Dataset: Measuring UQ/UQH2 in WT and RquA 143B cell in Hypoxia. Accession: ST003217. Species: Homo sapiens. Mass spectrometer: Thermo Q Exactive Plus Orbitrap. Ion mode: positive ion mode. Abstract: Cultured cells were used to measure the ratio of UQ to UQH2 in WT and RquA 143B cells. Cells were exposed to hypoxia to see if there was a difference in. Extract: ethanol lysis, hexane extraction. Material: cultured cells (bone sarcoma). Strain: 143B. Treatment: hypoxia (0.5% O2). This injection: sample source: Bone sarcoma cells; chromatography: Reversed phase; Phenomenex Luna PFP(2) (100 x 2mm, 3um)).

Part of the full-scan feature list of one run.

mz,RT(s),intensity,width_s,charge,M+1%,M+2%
776.659,2,3.8e5,3,-,-,-
776.635,3,3.5e5,1,-,-,-
647.458,5,2.3e5,1,1,43,-
663.453,5,4.1e5,1,1,49,-
663.453,6,6.3e5,1,1,45,10
647.458,6,2.5e5,1,1,52,-
705.587,7,6.2e5,11,-,-,-
663.452,9,3.9e5,2,1,48,10
776.559,18,2.3e5,5,-,-,-
776.559,21,2.1e5,2,-,-,-
760.466,26,4.1e5,3,-,-,-
716.433,26,7.2e5,3,2,80,-
782.968,26,2.3e5,3,-,-,-
694.422,27,1.0e6,3,2,67,-
738.441,27,5.1e5,3,2,76,-
760.952,27,2.9e5,2,-,-,-
672.408,27,1.2e6,3,2,68,-
628.382,27,1.5e6,3,2,61,-
650.395,27,1.5e6,3,2,59,-
606.369,27,1.4e6,3,2,64,-
717.437,27,2.3e5,3,-,-,-
760.961,28,2.1e5,2,-,-,-
803.670,28,2.6e5,10,-,-,-
704.517,28,9.0e5,22,-,-,-
799.646,28,5.5e5,10,-,-,-
730.548,28,4.9e5,10,-,-,-
852.683,28,2.6e5,6,-,-,-
840.655,28,2.5e5,9,-,-,-
791.644,28,1.8e5,3,-,-,-
776.557,28,3.2e5,10,-,-,-
764.615,28,2.1e5,10,-,-,-
734.569,28,6.6e6,10,1,45,12
792.552,28,4.2e6,10,1,51,-
822.635,28,7.9e5,10,1,53,-
838.638,28,6.1e5,10,1,49,-
802.667,28,5.7e5,10,-,-,-
824.649,28,5.5e5,9,1,50,-
776.643,28,4.7e5,10,-,-,-
821.628,28,3.0e5,10,-,-,-
824.485,28,2.7e5,2,1,42,-
